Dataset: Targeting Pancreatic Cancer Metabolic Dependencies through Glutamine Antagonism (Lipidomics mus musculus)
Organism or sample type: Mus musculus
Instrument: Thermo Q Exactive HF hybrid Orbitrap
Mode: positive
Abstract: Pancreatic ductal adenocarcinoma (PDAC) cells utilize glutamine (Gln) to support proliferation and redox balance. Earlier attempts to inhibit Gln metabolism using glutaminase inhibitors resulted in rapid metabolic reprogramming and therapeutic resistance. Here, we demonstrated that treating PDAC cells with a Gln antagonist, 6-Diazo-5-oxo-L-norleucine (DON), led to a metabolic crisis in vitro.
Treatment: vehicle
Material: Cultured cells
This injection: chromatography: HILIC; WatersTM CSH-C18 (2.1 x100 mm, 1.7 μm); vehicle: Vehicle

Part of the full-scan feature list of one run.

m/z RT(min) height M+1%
405.2601 19.78 9.5e4 -
421.2915 19.78 9.3e4 -
384.2861 19.78 9.3e4 -
429.2966 19.78 9.3e4 -
390.2603 19.78 9.2e4 -
428.3126 19.78 9.2e4 -
351.2495 19.78 9.2e4 -
386.3016 19.78 9.2e4 -
414.2968 19.78 9.1e4 -
426.2968 19.78 9.1e4 -
371.2909 19.78 9.1e4 -
390.2965 19.78 9.1e4 -
368.2549 19.78 9.1e4 -
378.2492 19.78 9.0e4 -
392.2648 19.78 9.0e4 -
369.2752 19.78 8.9e4 -
391.2443 19.78 8.9e4 -
432.3074 19.78 8.8e4 -
444.3074 19.78 8.8e4 -
407.3121 19.78 8.8e4 -
399.2859 19.78 8.8e4 -
430.2918 19.78 8.8e4 -
394.2805 19.78 8.7e4 -
390.2854 19.78 8.7e4 -
364.2335 19.78 8.6e4 -
461.3227 19.78 8.6e4 -
384.2497 19.78 8.5e4 -
430.3281 19.78 8.3e4 -
398.2655 19.78 8.2e4 -
416.2761 19.78 8.2e4 -
372.2751 19.78 8.2e4 -
404.2761 19.78 8.1e4 -
407.2757 19.78 8.1e4 -
417.2601 19.78 8.1e4 -
391.3170 19.78 8.0e4 -
369.2389 19.78 8.0e4 -
409.2912 19.78 7.9e4 -
381.2963 19.78 7.9e4 -
393.2598 19.78 7.9e4 -
404.3125 19.78 7.8e4 -
388.2447 19.78 7.8e4 -
408.2961 19.78 7.7e4 -
382.2704 19.78 7.7e4 -
397.2703 19.78 7.6e4 -
374.2906 19.78 7.6e4 -
446.3230 19.78 7.6e4 -
399.2496 19.78 7.6e4 -
443.3125 19.78 7.5e4 -
374.3016 19.78 7.5e4 -
421.3279 19.78 7.4e4 -
404.2648 19.78 7.4e4 -
370.2341 19.78 7.4e4 -
412.2811 19.78 7.4e4 -
406.2916 19.78 7.4e4 -
403.2444 19.78 7.4e4 -
423.3069 19.78 7.3e4 -
445.3278 19.78 7.3e4 -
392.3010 19.78 7.3e4 -
367.2807 19.78 7.2e4 -
415.3171 19.78 7.2e4 -
358.2230 19.78 7.2e4 -
413.3018 19.78 7.2e4 -
368.2648 19.78 7.2e4 -
420.2963 19.78 7.1e4 -
356.2185 19.78 7.1e4 -
353.2440 19.78 7.0e4 -
435.3072 19.78 7.0e4 -
386.2289 19.78 7.0e4 -
382.2803 19.78 7.0e4 -
449.3228 19.78 7.0e4 -
431.2758 19.78 7.0e4 -
414.2604 19.78 6.9e4 -
354.2490 19.78 6.9e4 -
449.2864 19.78 6.9e4 -
361.3064 19.78 6.9e4 -
376.2446 19.78 6.9e4 -
380.3010 19.78 6.9e4 -
383.2545 19.78 6.8e4 -
374.2290 19.78 6.8e4 -
400.2448 19.78 6.8e4 -
418.2807 19.78 6.8e4 -
356.2913 19.78 6.7e4 -
445.2918 19.78 6.7e4 -
404.3012 19.78 6.7e4 -
353.2651 19.78 6.7e4 -
381.2599 19.78 6.6e4 -
385.2338 19.78 6.6e4 -
396.2500 19.78 6.6e4 -
465.3176 19.78 6.6e4 -
428.2761 19.78 6.5e4 -
472.3387 19.78 6.5e4 -
402.2857 19.78 6.5e4 -
456.3074 19.78 6.4e4 -
376.2335 19.78 6.4e4 -
442.2918 19.78 6.4e4 -
366.2391 19.78 6.3e4 -
373.3065 19.78 6.3e4 -
357.2496 19.78 6.3e4 -
377.2286 19.78 6.3e4 -
442.3281 19.78 6.2e4 -
